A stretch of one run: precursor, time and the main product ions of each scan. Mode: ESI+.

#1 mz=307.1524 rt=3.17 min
mz 307.1514 intens 1000
mz 181.0553 intens 85
mz 127.0413 intens 44
mz 225.0538 intens 36
mz 271.1243 intens 35
mz 261.2011 intens 33
mz 226.1382 intens 32
mz 279.1190 intens 32
mz 145.0530 intens 32
mz 290.1523 intens 31

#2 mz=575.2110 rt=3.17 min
mz 337.1015 intens 1000
mz 365.1315 intens 932
mz 575.2071 intens 788
mz 261.1102 intens 488
mz 167.0712 intens 292
mz 259.0886 intens 265
mz 366.1422 intens 249
mz 181.0503 intens 218
mz 265.1356 intens 214
mz 365.1964 intens 212

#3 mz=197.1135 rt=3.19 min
mz 197.1163 intens 1000
mz 179.1149 intens 274
mz 130.0280 intens 188
mz 168.0999 intens 141
mz 151.0816 intens 135
mz 179.0666 intens 113
mz 91.0530 intens 110
mz 150.0946 intens 106
mz 109.0678 intens 79
mz 179.1442 intens 66

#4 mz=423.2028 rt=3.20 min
mz 167.0694 intens 1000
mz 181.0491 intens 685
mz 225.0810 intens 621
mz 197.0404 intens 578
mz 405.1939 intens 498
mz 261.1156 intens 455
mz 168.0762 intens 409
mz 193.0788 intens 366
mz 226.0855 intens 351
mz 421.2251 intens 283

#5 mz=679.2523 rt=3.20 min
mz 365.1348 intens 1000
mz 337.1065 intens 570
mz 366.1391 intens 207
mz 338.1091 intens 127
mz 337.1649 intens 64
mz 367.2047 intens 63
mz 353.0877 intens 45
mz 229.1282 intens 41

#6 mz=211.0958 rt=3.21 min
mz 211.0932 intens 1000
mz 149.0583 intens 536
mz 105.0372 intens 501
mz 107.0782 intens 129
mz 167.1073 intens 118
mz 169.1239 intens 106
mz 177.1282 intens 85
mz 192.1406 intens 82
mz 135.0550 intens 80
mz 200.0910 intens 80

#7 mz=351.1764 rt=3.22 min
mz 351.1771 intens 1000
mz 349.1770 intens 94
mz 349.1375 intens 73
mz 335.1361 intens 45
mz 95.0487 intens 43
mz 333.1754 intens 42
mz 296.1630 intens 39
mz 346.3824 intens 39
mz 121.0928 intens 37
mz 140.0747 intens 37

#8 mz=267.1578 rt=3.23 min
mz 267.1558 intens 1000
mz 249.1106 intens 135
mz 249.1434 intens 104
mz 127.0781 intens 84
mz 265.1465 intens 80
mz 181.0867 intens 80
mz 99.0489 intens 79
mz 207.1360 intens 70
mz 205.0858 intens 60
mz 105.0710 intens 55

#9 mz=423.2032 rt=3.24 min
mz 167.0680 intens 1000
mz 421.1679 intens 406
mz 209.0674 intens 286
mz 405.2055 intens 254
mz 387.1877 intens 235
mz 348.9988 intens 233
mz 165.0574 intens 217
mz 168.0720 intens 203
mz 261.1153 intens 198
mz 133.0872 intens 193

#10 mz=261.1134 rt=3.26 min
mz 261.1110 intens 1000
mz 243.1201 intens 284
mz 183.1341 intens 200
mz 244.1677 intens 86
mz 214.1370 intens 60
mz 196.1175 intens 58
mz 180.1110 intens 57
mz 169.0989 intens 56
mz 118.0596 intens 55
mz 197.0183 intens 53

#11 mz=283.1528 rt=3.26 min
mz 283.1490 intens 1000
mz 249.1431 intens 188
mz 267.0514 intens 164
mz 281.1645 intens 148
mz 197.0125 intens 136
mz 281.1516 intens 132
mz 195.1660 intens 127
mz 247.2364 intens 125
mz 139.0330 intens 120
mz 281.0952 intens 120

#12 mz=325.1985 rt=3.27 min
mz 325.1991 intens 1000
mz 181.0526 intens 496
mz 301.0692 intens 105
mz 323.1652 intens 99
mz 143.1122 intens 98
mz 99.0477 intens 95
mz 302.0765 intens 78
mz 285.0594 intens 75
mz 323.1899 intens 73
mz 313.0535 intens 68

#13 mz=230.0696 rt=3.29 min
mz 105.0340 intens 1000
mz 215.0251 intens 446
mz 197.0118 intens 376
mz 230.0708 intens 264
mz 160.9925 intens 259
mz 150.0603 intens 178
mz 179.0066 intens 153
mz 149.0523 intens 146
mz 145.0157 intens 94
mz 181.0241 intens 75

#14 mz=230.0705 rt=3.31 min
mz 105.0344 intens 1000
mz 149.0615 intens 452
mz 215.0224 intens 442
mz 179.0064 intens 370
mz 145.0136 intens 309
mz 150.0658 intens 237
mz 212.1131 intens 215
mz 197.0128 intens 188
mz 160.9846 intens 172
mz 143.0492 intens 164

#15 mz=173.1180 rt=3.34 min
mz 173.1145 intens 1000
mz 109.1003 intens 359
mz 155.1099 intens 304
mz 137.0819 intens 180
mz 126.0964 intens 148
mz 119.0857 intens 41

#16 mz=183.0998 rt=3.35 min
mz 183.0976 intens 1000
mz 85.0636 intens 128
mz 123.0828 intens 114
mz 161.0804 intens 106
mz 113.0618 intens 104
mz 153.0530 intens 82
mz 137.0646 intens 78
mz 180.1132 intens 66
mz 155.0609 intens 48
mz 157.0740 intens 36

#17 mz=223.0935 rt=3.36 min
mz 223.0938 intens 1000
mz 205.1263 intens 121
mz 163.1096 intens 71
mz 166.1547 intens 71
mz 183.1011 intens 70
mz 205.0874 intens 66
mz 111.0834 intens 58
mz 206.1155 intens 56
mz 149.0556 intens 54
mz 105.0375 intens 53

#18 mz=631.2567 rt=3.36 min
mz 181.0498 intens 1000
mz 289.1667 intens 353
mz 343.1013 intens 195
mz 253.1347 intens 131
mz 235.1305 intens 127
mz 271.1478 intens 112
mz 344.1012 intens 104
mz 182.0562 intens 88
mz 321.1664 intens 76
mz 337.1013 intens 75

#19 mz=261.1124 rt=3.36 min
mz 261.1088 intens 1000
mz 187.1359 intens 199
mz 243.1620 intens 125
mz 227.1303 intens 90
mz 245.0771 intens 66
mz 235.0823 intens 64
mz 243.1380 intens 48
mz 208.1386 intens 42
mz 225.0789 intens 42
mz 227.1980 intens 42

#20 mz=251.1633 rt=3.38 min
mz 251.1619 intens 1000
mz 135.0837 intens 93
mz 177.1353 intens 93
mz 211.0962 intens 90
mz 217.0845 intens 84
mz 247.0776 intens 78
mz 119.0519 intens 73
mz 220.1011 intens 71
mz 216.0341 intens 70
mz 120.0887 intens 68

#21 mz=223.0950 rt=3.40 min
mz 223.0932 intens 1000
mz 150.1023 intens 68
mz 189.1225 intens 67
mz 105.0368 intens 66
mz 125.0599 intens 65
mz 158.0811 intens 65
mz 97.0195 intens 62
mz 205.0806 intens 54
mz 181.0887 intens 49
mz 221.0234 intens 49

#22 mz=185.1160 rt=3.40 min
mz 185.1145 intens 1000
mz 163.1163 intens 115
mz 167.0952 intens 91
mz 167.1165 intens 62
mz 168.1409 intens 60
mz 169.1290 intens 46
mz 111.1210 intens 43
mz 95.0833 intens 26
mz 106.9171 intens 16
mz 164.0498 intens 15

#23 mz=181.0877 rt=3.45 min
mz 105.0312 intens 1000
mz 120.9891 intens 197
mz 107.0599 intens 189
mz 106.0372 intens 166
mz 104.9894 intens 155
mz 130.9627 intens 155
mz 123.0378 intens 147
mz 163.0741 intens 140
mz 163.0390 intens 116
mz 163.1323 intens 111

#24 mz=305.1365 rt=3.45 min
mz 305.1345 intens 1000
mz 303.1278 intens 224
mz 105.0356 intens 172
mz 303.2072 intens 146
mz 123.0766 intens 133
mz 265.1380 intens 129
mz 161.0516 intens 127
mz 298.1722 intens 115
mz 151.0094 intens 111
mz 257.1370 intens 107

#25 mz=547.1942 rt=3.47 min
mz 337.1048 intens 1000
mz 338.1115 intens 233
mz 233.0822 intens 180
mz 337.0262 intens 80
mz 335.1809 intens 48
mz 181.0486 intens 46
mz 339.1236 intens 43

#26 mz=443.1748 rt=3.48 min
mz 233.0785 intens 1000
mz 441.2509 intens 153
mz 234.0860 intens 148
mz 235.1349 intens 140
mz 441.1526 intens 140
mz 247.1346 intens 138
mz 293.1335 intens 137
mz 249.1301 intens 114
mz 183.1302 intens 107
mz 234.0635 intens 97

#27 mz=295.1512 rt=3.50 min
mz 295.1516 intens 1000
mz 277.1827 intens 145
mz 293.2175 intens 88
mz 293.1702 intens 81
mz 167.1463 intens 66
mz 193.1558 intens 65
mz 245.9389 intens 63
mz 231.1218 intens 58
mz 251.0542 intens 58
mz 99.0708 intens 56

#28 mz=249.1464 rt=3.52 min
mz 249.1439 intens 1000
mz 233.1338 intens 92
mz 171.0136 intens 58
mz 190.1199 intens 57
mz 133.0911 intens 50
mz 193.0772 intens 49
mz 203.1378 intens 45
mz 235.1268 intens 45
mz 247.1243 intens 45
mz 177.0388 intens 43

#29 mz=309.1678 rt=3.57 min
mz 309.1663 intens 1000
mz 307.1217 intens 66
mz 307.1927 intens 66
mz 291.1648 intens 58
mz 135.0797 intens 55
mz 149.1051 intens 39
mz 176.1151 intens 36
mz 251.1287 intens 35
mz 278.0920 intens 35
mz 143.1101 intens 35

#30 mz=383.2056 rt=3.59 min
mz 383.2078 intens 1000
mz 381.2468 intens 380
mz 381.1148 intens 364
mz 381.1694 intens 364
mz 225.1058 intens 340
mz 123.0306 intens 327
mz 195.0655 intens 323
mz 381.2183 intens 320
mz 291.0494 intens 293
mz 264.0811 intens 286

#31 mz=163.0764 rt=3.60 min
mz 105.0321 intens 1000

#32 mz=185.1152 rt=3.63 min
mz 185.1149 intens 1000
mz 149.0981 intens 138
mz 163.1191 intens 117
mz 139.1148 intens 115
mz 114.0936 intens 102
mz 167.0646 intens 102
mz 121.0908 intens 80
mz 181.1305 intens 69
mz 149.0573 intens 54
mz 167.1109 intens 54

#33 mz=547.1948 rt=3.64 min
mz 337.1058 intens 1000
mz 338.1084 intens 241
mz 233.0751 intens 101
mz 545.2021 intens 51
mz 181.0501 intens 46
mz 335.1441 intens 42
mz 338.0707 intens 41

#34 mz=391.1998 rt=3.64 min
mz 373.1720 intens 1000
mz 373.1965 intens 766
mz 333.1549 intens 637
mz 155.1127 intens 624
mz 389.1868 intens 559
mz 101.0538 intens 526
mz 331.1476 intens 487
mz 152.8102 intens 448
mz 289.1497 intens 448
mz 163.1185 intens 442

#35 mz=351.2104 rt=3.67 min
mz 349.1974 intens 1000
mz 351.2075 intens 995
mz 349.1664 intens 676
mz 211.1299 intens 286
mz 171.1217 intens 186
mz 333.2849 intens 170
mz 195.1015 intens 167
mz 263.1653 intens 129
mz 99.0411 intens 121
mz 107.0474 intens 115

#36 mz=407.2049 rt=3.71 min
mz 407.2017 intens 1000
mz 251.1185 intens 447
mz 405.1916 intens 228
mz 373.1866 intens 129
mz 405.1555 intens 111
mz 182.0658 intens 103
mz 405.1185 intens 102
mz 285.1036 intens 99
mz 341.2108 intens 93
mz 392.2287 intens 86

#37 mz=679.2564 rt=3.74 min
mz 365.1372 intens 1000
mz 337.1051 intens 405
mz 366.1359 intens 222
mz 351.2215 intens 94
mz 367.1494 intens 72
mz 338.1099 intens 60
mz 337.2085 intens 48
mz 677.3019 intens 46
mz 352.2237 intens 44
mz 367.2151 intens 42

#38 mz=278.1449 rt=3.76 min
mz 247.0853 intens 1000
mz 155.1072 intens 326
mz 119.0795 intens 316
mz 163.0660 intens 266
mz 131.1081 intens 252
mz 267.0508 intens 226
mz 181.0542 intens 213
mz 201.1021 intens 209
mz 172.0710 intens 203
mz 95.0805 intens 196

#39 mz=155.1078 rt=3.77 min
mz 155.1110 intens 1000
mz 95.0856 intens 525
mz 109.1048 intens 250
mz 90.9434 intens 190
mz 95.0660 intens 182
mz 93.0731 intens 158
mz 137.0876 intens 153
mz 105.0190 intens 139
mz 97.9942 intens 112
mz 110.0742 intens 102

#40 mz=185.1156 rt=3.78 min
mz 185.1132 intens 1000
mz 163.1188 intens 275
mz 121.1022 intens 132
mz 157.1167 intens 104
mz 149.0987 intens 88
mz 158.0582 intens 86
mz 169.1173 intens 76
mz 181.0871 intens 75
mz 139.1125 intens 65
mz 177.9182 intens 63

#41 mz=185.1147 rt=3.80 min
mz 185.1138 intens 1000
mz 163.1153 intens 222
mz 109.0654 intens 196
mz 143.0072 intens 171
mz 127.0882 intens 130
mz 170.0410 intens 130
mz 121.1015 intens 122
mz 140.1158 intens 115
mz 167.1044 intens 115

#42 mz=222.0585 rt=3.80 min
mz 222.0605 intens 1000
mz 194.1199 intens 187
mz 111.0829 intens 158
mz 215.0173 intens 132
mz 135.0809 intens 123
mz 146.1041 intens 121
mz 163.0594 intens 119
mz 165.0537 intens 110
mz 181.0595 intens 107
mz 147.0882 intens 96

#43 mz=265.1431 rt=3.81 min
mz 223.0587 intens 1000
mz 247.1359 intens 958
mz 224.0495 intens 883
mz 137.0688 intens 788
mz 191.0983 intens 702
mz 224.9809 intens 692
mz 229.1382 intens 617
mz 243.0439 intens 553
mz 97.0971 intens 468
mz 223.0911 intens 458

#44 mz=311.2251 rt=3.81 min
mz 275.1973 intens 1000
mz 293.2152 intens 892
mz 211.1685 intens 806
mz 93.0690 intens 698
mz 311.2207 intens 638
mz 165.1287 intens 604
mz 189.1353 intens 534
mz 99.0441 intens 496
mz 294.2142 intens 440
mz 309.1631 intens 414

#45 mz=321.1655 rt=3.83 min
mz 321.1656 intens 1000
mz 319.1712 intens 457
mz 319.1341 intens 195
mz 203.0683 intens 181
mz 206.0646 intens 149
mz 157.1033 intens 148
mz 233.1184 intens 144
mz 121.0861 intens 125
mz 260.0984 intens 114
mz 319.2288 intens 111

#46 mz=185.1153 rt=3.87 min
mz 185.1133 intens 1000
mz 163.1162 intens 438
mz 111.0786 intens 327
mz 135.0841 intens 253
mz 127.0904 intens 235
mz 167.1499 intens 226
mz 167.1081 intens 51

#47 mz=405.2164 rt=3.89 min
mz 387.2083 intens 1000
mz 227.1316 intens 747
mz 199.1023 intens 308
mz 246.1310 intens 306
mz 245.1394 intens 234
mz 403.2070 intens 234
mz 225.1112 intens 229
mz 139.0786 intens 225
mz 244.1065 intens 192
mz 250.1535 intens 183

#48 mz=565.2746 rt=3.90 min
mz 337.1045 intens 1000
mz 338.1066 intens 158
mz 249.1458 intens 155
mz 563.2893 intens 115
mz 563.3567 intens 92
mz 251.1590 intens 72
mz 252.1624 intens 68
mz 335.2120 intens 65
mz 563.1912 intens 64
mz 335.1693 intens 61

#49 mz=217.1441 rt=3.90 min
mz 217.1470 intens 1000
mz 153.1270 intens 272
mz 105.0371 intens 226
mz 197.0185 intens 197
mz 163.1122 intens 143
mz 97.0685 intens 117
mz 195.1034 intens 117
mz 99.0417 intens 113
mz 136.8698 intens 105
mz 204.0554 intens 105

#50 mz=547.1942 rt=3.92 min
mz 337.1039 intens 1000
mz 233.0773 intens 218
mz 338.1120 intens 138
mz 545.2449 intens 64
mz 460.2265 intens 52
mz 335.1808 intens 47
mz 339.0861 intens 47
mz 170.0852 intens 45

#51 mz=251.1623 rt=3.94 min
mz 251.1616 intens 1000
mz 233.1560 intens 82
mz 205.0941 intens 60
mz 203.0950 intens 51
mz 137.0924 intens 48
mz 125.0915 intens 45
mz 241.0309 intens 45
mz 145.0972 intens 44
mz 159.0677 intens 43
mz 152.0598 intens 42

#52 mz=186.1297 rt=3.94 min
mz 186.1307 intens 1000
mz 163.1172 intens 928
mz 167.1405 intens 245
mz 165.1154 intens 203
mz 116.9786 intens 185
mz 135.9725 intens 176
mz 145.1442 intens 167
mz 110.1042 intens 158
mz 109.0525 intens 155
mz 95.0879 intens 152

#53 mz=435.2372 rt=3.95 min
mz 435.2379 intens 1000
mz 261.1107 intens 357
mz 433.2041 intens 347
mz 433.2429 intens 344
mz 417.2574 intens 255
mz 296.0911 intens 202
mz 91.0586 intens 141
mz 433.1467 intens 140
mz 419.2514 intens 137
mz 243.1612 intens 130

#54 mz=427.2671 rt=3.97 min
mz 427.2709 intens 1000
mz 425.2208 intens 148
mz 425.2403 intens 142
mz 111.0658 intens 81
mz 195.1297 intens 73
mz 243.1582 intens 73
mz 259.1414 intens 73
mz 125.0965 intens 71
mz 128.0862 intens 70
mz 163.1105 intens 68

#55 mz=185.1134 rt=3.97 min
mz 163.1198 intens 1000
mz 145.0738 intens 507
mz 114.9577 intens 493
mz 163.0735 intens 485
mz 167.0964 intens 471
mz 181.1282 intens 435
mz 95.0853 intens 428
mz 145.0898 intens 362
mz 181.0546 intens 341
mz 142.0602 intens 283

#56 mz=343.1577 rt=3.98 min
mz 163.0784 intens 1000
mz 105.0345 intens 220
mz 164.0791 intens 144
mz 163.0372 intens 93
mz 171.0810 intens 70
mz 123.1253 intens 64
mz 137.0955 intens 64
mz 327.2046 intens 55
mz 158.1567 intens 54
mz 323.1914 intens 54

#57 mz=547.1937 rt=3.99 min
mz 337.1042 intens 1000
mz 233.0863 intens 189
mz 338.1104 intens 186
mz 338.0909 intens 155
mz 205.0818 intens 63
mz 233.0538 intens 61
mz 307.1411 intens 48
mz 179.1126 intens 45
mz 143.0573 intens 44
mz 545.2371 intens 43

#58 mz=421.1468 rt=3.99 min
mz 421.1498 intens 1000
mz 419.2462 intens 525
mz 419.1518 intens 90
mz 237.1047 intens 88
mz 419.1915 intens 83
mz 180.9751 intens 68
mz 323.1391 intens 65
mz 335.1639 intens 65
mz 388.2620 intens 64
mz 162.0685 intens 63

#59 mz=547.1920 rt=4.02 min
mz 261.1075 intens 1000
mz 337.1067 intens 924
mz 337.0752 intens 618
mz 309.1690 intens 370
mz 337.1536 intens 271
mz 179.1093 intens 205
mz 310.1879 intens 205
mz 240.1585 intens 200
mz 307.1812 intens 191
mz 197.1258 intens 177

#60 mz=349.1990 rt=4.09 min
mz 349.2006 intens 1000
mz 347.1764 intens 102
mz 190.1026 intens 65
mz 239.1212 intens 60
mz 333.2147 intens 59
mz 275.1703 intens 55
mz 151.0706 intens 51
mz 190.0842 intens 51
mz 95.0863 intens 51
mz 211.1380 intens 50

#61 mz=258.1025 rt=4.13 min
mz 164.0822 intens 1000
mz 215.0246 intens 970
mz 258.1021 intens 852
mz 163.0763 intens 626
mz 160.9921 intens 607
mz 105.0327 intens 518
mz 240.1379 intens 470
mz 197.0177 intens 385
mz 196.9952 intens 265
mz 178.9884 intens 255

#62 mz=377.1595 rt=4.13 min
mz 258.0967 intens 1000
mz 197.0085 intens 311
mz 375.2154 intens 269
mz 160.9841 intens 228
mz 361.2706 intens 207
mz 259.1027 intens 184
mz 343.1809 intens 170
mz 377.1556 intens 170
mz 262.1119 intens 168
mz 243.0803 intens 153

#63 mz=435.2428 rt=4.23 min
mz 433.2170 intens 1000
mz 433.2558 intens 850
mz 261.1083 intens 303
mz 263.1201 intens 248
mz 250.1175 intens 231
mz 417.2029 intens 231
mz 398.2157 intens 228
mz 419.2461 intens 225
mz 99.0801 intens 212
mz 122.0941 intens 212

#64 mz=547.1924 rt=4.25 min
mz 337.1023 intens 1000
mz 338.1106 intens 217
mz 233.0799 intens 145
mz 491.2649 intens 72
mz 307.1556 intens 63
mz 337.0345 intens 60
mz 206.1325 intens 49
mz 125.1024 intens 49
mz 307.0930 intens 49
mz 184.0703 intens 47

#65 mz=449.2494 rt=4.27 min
mz 449.2453 intens 1000
mz 245.1410 intens 754
mz 447.2734 intens 703
mz 227.1315 intens 536
mz 415.2332 intens 427
mz 189.1114 intens 398
mz 447.1834 intens 393
mz 447.2050 intens 332
mz 245.1021 intens 314
mz 228.1314 intens 265

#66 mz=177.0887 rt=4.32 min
mz 177.0909 intens 1000
mz 167.0424 intens 235
mz 117.0506 intens 56

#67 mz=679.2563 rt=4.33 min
mz 365.1337 intens 1000
mz 337.1056 intens 403
mz 366.1408 intens 220
mz 338.1139 intens 57
mz 471.1909 intens 42

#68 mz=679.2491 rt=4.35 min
mz 365.1382 intens 1000
mz 337.1038 intens 508
mz 366.1369 intens 204
mz 338.1023 intens 158
mz 471.1836 intens 81
mz 366.1022 intens 67
mz 355.2688 intens 44
mz 363.1856 intens 43
mz 367.1824 intens 43

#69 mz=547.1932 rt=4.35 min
mz 337.1034 intens 1000
mz 338.1116 intens 283
mz 233.0792 intens 202
mz 333.1653 intens 98
mz 261.1039 intens 81
mz 189.1020 intens 76
mz 233.0558 intens 73
mz 228.1362 intens 70
mz 545.2189 intens 69
mz 249.1360 intens 65

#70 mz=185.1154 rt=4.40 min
mz 185.1142 intens 1000
mz 125.0982 intens 202
mz 163.1223 intens 67
mz 145.1217 intens 65
mz 181.9627 intens 59
mz 167.1228 intens 16

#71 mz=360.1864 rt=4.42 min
mz 163.0779 intens 1000
mz 159.1122 intens 163
mz 309.1779 intens 102
mz 323.1756 intens 100
mz 315.0819 intens 97
mz 163.0245 intens 91
mz 305.1649 intens 91
mz 187.0675 intens 87
mz 165.0724 intens 76
mz 101.0476 intens 75

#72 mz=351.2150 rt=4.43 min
mz 351.2113 intens 1000
mz 349.1996 intens 165
mz 349.1519 intens 100
mz 333.2020 intens 61
mz 105.0316 intens 51
mz 316.1254 intens 39
mz 99.0881 intens 38
mz 211.1008 intens 35
mz 214.1594 intens 35
mz 265.1393 intens 35

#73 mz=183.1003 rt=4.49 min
mz 159.9743 intens 1000
mz 165.1134 intens 616
mz 141.9563 intens 535
mz 177.9825 intens 448
mz 91.0584 intens 384
mz 108.9560 intens 378
mz 131.9744 intens 337
mz 123.1156 intens 297
mz 141.0506 intens 273
mz 95.0384 intens 267

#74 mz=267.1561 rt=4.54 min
mz 267.1558 intens 1000
mz 249.2110 intens 127
mz 249.1352 intens 116
mz 265.1561 intens 102
mz 95.0552 intens 95
mz 196.9615 intens 86
mz 220.1390 intens 86
mz 265.2585 intens 84
mz 141.1256 intens 82
mz 194.1243 intens 81

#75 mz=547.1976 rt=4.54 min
mz 337.1061 intens 1000
mz 338.1085 intens 208
mz 335.1823 intens 185
mz 545.3087 intens 125
mz 233.0543 intens 119
mz 234.0894 intens 112
mz 233.1112 intens 91
mz 545.2165 intens 88
mz 335.2379 intens 75
mz 337.0281 intens 70

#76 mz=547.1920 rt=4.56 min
mz 337.1071 intens 1000
mz 233.0738 intens 186
mz 338.1178 intens 96
mz 309.2057 intens 95
mz 338.0859 intens 94
mz 261.1113 intens 90
mz 337.0271 intens 69
mz 339.1121 intens 56
mz 513.3237 intens 49
mz 373.1870 intens 47

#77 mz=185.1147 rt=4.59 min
mz 185.1147 intens 1000
mz 107.0860 intens 165
mz 129.0861 intens 141
mz 168.1121 intens 141
mz 167.1442 intens 139
mz 161.9454 intens 126
mz 145.1065 intens 79
mz 143.1169 intens 44

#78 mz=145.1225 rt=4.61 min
mz 145.1250 intens 1000
mz 89.0643 intens 381
mz 105.0289 intens 218
mz 106.0752 intens 169
mz 121.0878 intens 154
mz 109.1016 intens 134
mz 127.0710 intens 125

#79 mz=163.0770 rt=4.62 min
mz 163.0746 intens 1000
mz 105.0313 intens 170
mz 77.0625 intens 129
mz 91.0561 intens 60
mz 105.0654 intens 41

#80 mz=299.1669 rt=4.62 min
mz 107.0508 intens 1000
mz 279.2328 intens 529
mz 239.1933 intens 255
mz 257.2487 intens 244
mz 121.1035 intens 195
mz 297.1550 intens 188
mz 200.1094 intens 175
mz 275.0652 intens 175
mz 83.0519 intens 172
mz 257.2136 intens 159

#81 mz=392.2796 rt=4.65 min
mz 392.2813 intens 1000
mz 229.1638 intens 198
mz 167.0344 intens 179
mz 183.1034 intens 163
mz 373.2288 intens 154
mz 123.1199 intens 148
mz 375.2077 intens 142
mz 377.2838 intens 133
mz 95.0514 intens 125
mz 96.0455 intens 123

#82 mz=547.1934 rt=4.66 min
mz 337.1033 intens 1000
mz 338.1178 intens 135
mz 233.0832 intens 126
mz 339.1103 intens 77
mz 545.3505 intens 74
mz 545.2300 intens 69
mz 227.1363 intens 65
mz 261.0971 intens 57
mz 529.2759 intens 52
mz 334.1697 intens 48

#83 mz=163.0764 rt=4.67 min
mz 163.0790 intens 1000
mz 105.0303 intens 391
mz 135.0863 intens 199
mz 121.0990 intens 117

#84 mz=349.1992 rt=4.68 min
mz 347.1889 intens 1000
mz 167.1514 intens 881
mz 193.0894 intens 778
mz 191.1157 intens 762
mz 347.1455 intens 635
mz 201.1205 intens 611
mz 194.1239 intens 580
mz 347.0962 intens 571
mz 133.0894 intens 556
mz 189.0883 intens 548

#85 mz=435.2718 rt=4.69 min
mz 435.2679 intens 1000
mz 433.2364 intens 161
mz 416.2567 intens 112
mz 433.2913 intens 104
mz 261.1168 intens 80
mz 249.1529 intens 74
mz 433.1855 intens 74
mz 95.0915 intens 69
mz 265.1333 intens 62
mz 213.0996 intens 58

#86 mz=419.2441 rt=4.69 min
mz 417.2394 intens 1000
mz 227.1289 intens 646
mz 417.1938 intens 646
mz 399.2397 intens 612
mz 416.7692 intens 476
mz 399.2224 intens 462
mz 111.0488 intens 456
mz 203.1302 intens 449
mz 226.9334 intens 449
mz 404.2564 intens 435

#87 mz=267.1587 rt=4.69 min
mz 267.1547 intens 1000
mz 251.2019 intens 173
mz 249.1365 intens 107
mz 188.0803 intens 81
mz 223.2171 intens 79
mz 175.1084 intens 78
mz 100.0496 intens 70
mz 231.1710 intens 63
mz 205.2016 intens 62
mz 265.2517 intens 60

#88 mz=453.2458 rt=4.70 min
mz 453.2480 intens 1000
mz 451.2339 intens 485
mz 451.2662 intens 466
mz 275.1888 intens 177
mz 245.1342 intens 153
mz 450.2581 intens 136
mz 195.0940 intens 134
mz 267.1091 intens 129
mz 239.1393 intens 116
mz 283.1582 intens 116

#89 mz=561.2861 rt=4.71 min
mz 559.3151 intens 1000
mz 353.1030 intens 867
mz 337.1093 intens 720
mz 543.2812 intens 388
mz 401.2119 intens 386
mz 387.1906 intens 351
mz 525.2621 intens 346
mz 213.1045 intens 338
mz 259.0878 intens 306
mz 249.1437 intens 274

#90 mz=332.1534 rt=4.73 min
mz 149.0610 intens 1000
mz 189.1133 intens 394
mz 315.2118 intens 246
mz 297.2043 intens 212
mz 165.0533 intens 162
mz 313.1757 intens 158
mz 150.0618 intens 148
mz 105.0309 intens 147
mz 279.1953 intens 135
mz 153.0928 intens 125

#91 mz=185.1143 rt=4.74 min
mz 185.1145 intens 1000
mz 125.1389 intens 130
mz 145.0954 intens 107
mz 165.1077 intens 91
mz 169.0858 intens 43

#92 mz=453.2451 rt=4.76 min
mz 453.2503 intens 1000
mz 451.2619 intens 373
mz 451.2245 intens 182
mz 293.1794 intens 90
mz 227.1174 intens 80
mz 435.2483 intens 77
mz 295.2250 intens 75
mz 179.1402 intens 74
mz 204.1488 intens 72
mz 163.0808 intens 67

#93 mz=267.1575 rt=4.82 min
mz 267.1550 intens 1000
mz 121.1045 intens 88
mz 249.1561 intens 79
mz 225.0438 intens 74
mz 251.1232 intens 74
mz 251.1794 intens 68
mz 249.0757 intens 65
mz 203.1839 intens 61
mz 184.0746 intens 56
mz 215.0184 intens 55

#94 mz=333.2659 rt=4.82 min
mz 279.2338 intens 1000
mz 149.0546 intens 533
mz 185.1193 intens 338
mz 297.2423 intens 281
mz 297.2191 intens 262
mz 150.0628 intens 260
mz 105.0340 intens 232
mz 203.1265 intens 207
mz 173.1198 intens 187
mz 280.2437 intens 180

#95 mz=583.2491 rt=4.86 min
mz 337.1048 intens 1000
mz 267.1577 intens 295
mz 338.1047 intens 255
mz 581.3292 intens 245
mz 335.2189 intens 168
mz 269.1348 intens 159
mz 336.2186 intens 135
mz 337.0421 intens 127
mz 581.2643 intens 122
mz 337.2277 intens 106

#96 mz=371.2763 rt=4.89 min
mz 369.2430 intens 1000
mz 369.1979 intens 913
mz 154.0938 intens 544
mz 111.0437 intens 536
mz 278.1842 intens 500
mz 369.1727 intens 493
mz 99.0804 intens 435
mz 201.1663 intens 435
mz 205.1079 intens 420
mz 163.0938 intens 399

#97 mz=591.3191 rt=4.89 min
mz 591.3130 intens 1000
mz 589.2879 intens 708
mz 227.1264 intens 601
mz 539.2657 intens 543
mz 337.1127 intens 439
mz 365.1496 intens 388
mz 589.3299 intens 385
mz 227.0964 intens 349
mz 349.1967 intens 342
mz 335.1805 intens 306

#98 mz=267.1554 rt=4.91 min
mz 267.1556 intens 1000
mz 187.1505 intens 95
mz 249.1134 intens 92
mz 251.2422 intens 84
mz 173.1358 intens 83
mz 95.0856 intens 81
mz 95.0483 intens 77
mz 203.0960 intens 72
mz 215.1759 intens 72
mz 207.0634 intens 68

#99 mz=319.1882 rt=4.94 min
mz 317.1719 intens 1000
mz 299.2163 intens 890
mz 125.0941 intens 624
mz 150.0620 intens 615
mz 149.0618 intens 597
mz 157.1005 intens 578
mz 177.1383 intens 569
mz 183.1443 intens 542
mz 303.1914 intens 523
mz 173.0939 intens 514

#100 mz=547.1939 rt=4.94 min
mz 337.1042 intens 1000
mz 233.0818 intens 209
mz 338.1069 intens 180
mz 545.3508 intens 162
mz 545.3099 intens 138
mz 261.1118 intens 105
mz 235.0667 intens 65
mz 335.2210 intens 58
mz 529.2711 intens 47
mz 349.2025 intens 43

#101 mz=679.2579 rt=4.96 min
mz 365.1330 intens 1000
mz 337.1046 intens 646
mz 366.1414 intens 207
mz 338.1078 intens 145
mz 335.1961 intens 71
mz 677.3911 intens 60
mz 335.2252 intens 53

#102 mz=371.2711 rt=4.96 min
mz 299.1982 intens 1000
mz 293.2122 intens 920
mz 369.2712 intens 896
mz 95.0736 intens 885
mz 241.2275 intens 874
mz 335.2148 intens 874
mz 97.1032 intens 862
mz 173.1078 intens 839
mz 193.1146 intens 816
mz 217.1495 intens 816

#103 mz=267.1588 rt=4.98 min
mz 179.1013 intens 1000
mz 197.0915 intens 771
mz 163.0612 intens 747
mz 221.1311 intens 674
mz 250.2306 intens 638
mz 151.1519 intens 626
mz 111.0827 intens 614
mz 249.1713 intens 614
mz 251.1972 intens 578
mz 257.0260 intens 482

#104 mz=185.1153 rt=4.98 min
mz 185.1128 intens 1000
mz 95.0810 intens 185
mz 111.0851 intens 185
mz 167.1097 intens 146
mz 170.0619 intens 126
mz 163.1166 intens 111
mz 179.9510 intens 111

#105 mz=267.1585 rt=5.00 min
mz 267.1553 intens 1000
mz 249.1449 intens 118
mz 191.1767 intens 88
mz 231.1474 intens 71
mz 265.2201 intens 70
mz 265.1289 intens 69
mz 99.0461 intens 58
mz 251.2050 intens 54
mz 121.0936 intens 49
mz 173.0924 intens 49

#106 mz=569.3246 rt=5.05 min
mz 569.3219 intens 1000
mz 567.2673 intens 215
mz 567.3262 intens 193
mz 553.3105 intens 158
mz 175.1542 intens 143
mz 277.2156 intens 113
mz 227.1291 intens 112
mz 169.1327 intens 108
mz 535.2982 intens 104
mz 235.1310 intens 100

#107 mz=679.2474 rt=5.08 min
mz 365.1351 intens 1000
mz 337.1039 intens 731
mz 366.1414 intens 344
mz 338.1058 intens 198
mz 335.2251 intens 102
mz 677.3215 intens 76
mz 367.1496 intens 75
mz 351.2228 intens 74
mz 363.2128 intens 71
mz 677.3956 intens 53

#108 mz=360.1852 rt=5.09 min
mz 163.0781 intens 1000
mz 323.2219 intens 389
mz 180.0823 intens 294
mz 341.2402 intens 270
mz 339.2128 intens 258
mz 358.2439 intens 249
mz 295.2256 intens 231
mz 105.0329 intens 214
mz 193.1306 intens 211
mz 358.2819 intens 193

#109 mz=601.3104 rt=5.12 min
mz 365.1400 intens 1000
mz 583.3164 intens 940
mz 598.3243 intens 622
mz 413.2212 intens 604
mz 599.3294 intens 425
mz 227.1229 intens 413
mz 261.1034 intens 409
mz 227.1037 intens 370
mz 413.1845 intens 331
mz 395.2061 intens 283

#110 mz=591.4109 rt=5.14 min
mz 591.4117 intens 1000
mz 227.1318 intens 241
mz 589.3019 intens 194
mz 589.4030 intens 194
mz 337.0854 intens 175
mz 589.3741 intens 172
mz 245.1442 intens 147
mz 557.3427 intens 143
mz 401.2196 intens 140
mz 575.3459 intens 140

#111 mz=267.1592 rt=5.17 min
mz 205.1909 intens 1000
mz 251.1899 intens 985
mz 249.1580 intens 955
mz 265.1732 intens 955
mz 113.0936 intens 880
mz 249.1337 intens 851
mz 125.0805 intens 761
mz 123.0784 intens 731
mz 239.1009 intens 717
mz 135.0756 intens 702

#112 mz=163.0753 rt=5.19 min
mz 105.0352 intens 1000
mz 105.0196 intens 777
mz 123.1001 intens 583

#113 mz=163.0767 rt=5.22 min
mz 163.0780 intens 1000
mz 105.0347 intens 840
mz 106.0382 intens 154
mz 137.0687 intens 143

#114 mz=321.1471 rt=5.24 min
mz 263.0733 intens 1000
mz 245.0697 intens 590
mz 303.2398 intens 561
mz 319.1872 intens 547
mz 147.0897 intens 518
mz 319.2320 intens 503
mz 221.1235 intens 482
mz 275.1370 intens 482
mz 203.0553 intens 475
mz 319.1506 intens 468

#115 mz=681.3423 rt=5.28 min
mz 365.1369 intens 1000
mz 337.1036 intens 464
mz 681.3478 intens 255
mz 366.1385 intens 203
mz 679.4589 intens 192
mz 338.1052 intens 129
mz 367.2471 intens 86
mz 335.2213 intens 81
mz 365.2426 intens 77
mz 367.2140 intens 70

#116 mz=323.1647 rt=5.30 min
mz 323.1655 intens 1000
mz 176.0844 intens 155
mz 321.2120 intens 133
mz 189.0924 intens 124
mz 321.1854 intens 120
mz 161.0671 intens 99
mz 201.1011 intens 93
mz 265.1014 intens 72
mz 209.1069 intens 65
mz 157.0733 intens 64

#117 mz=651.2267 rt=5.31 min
mz 337.1050 intens 1000
mz 335.2189 intens 227
mz 338.1078 intens 185
mz 337.2328 intens 83
mz 336.2203 intens 68

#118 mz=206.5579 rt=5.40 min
mz 105.0368 intens 1000
mz 165.1163 intens 296
mz 200.9893 intens 257
mz 197.0121 intens 222
mz 106.0414 intens 218
mz 105.0064 intens 214
mz 160.9665 intens 214
mz 107.0408 intens 206
mz 162.0923 intens 206
mz 161.9911 intens 195

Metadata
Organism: Homo sapiens
Mass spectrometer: maXis
Material: skin swab
Method: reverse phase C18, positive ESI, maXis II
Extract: 80% methanol
Clinical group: deceased
Treatment: decomposition of donor body outdoors
Dataset: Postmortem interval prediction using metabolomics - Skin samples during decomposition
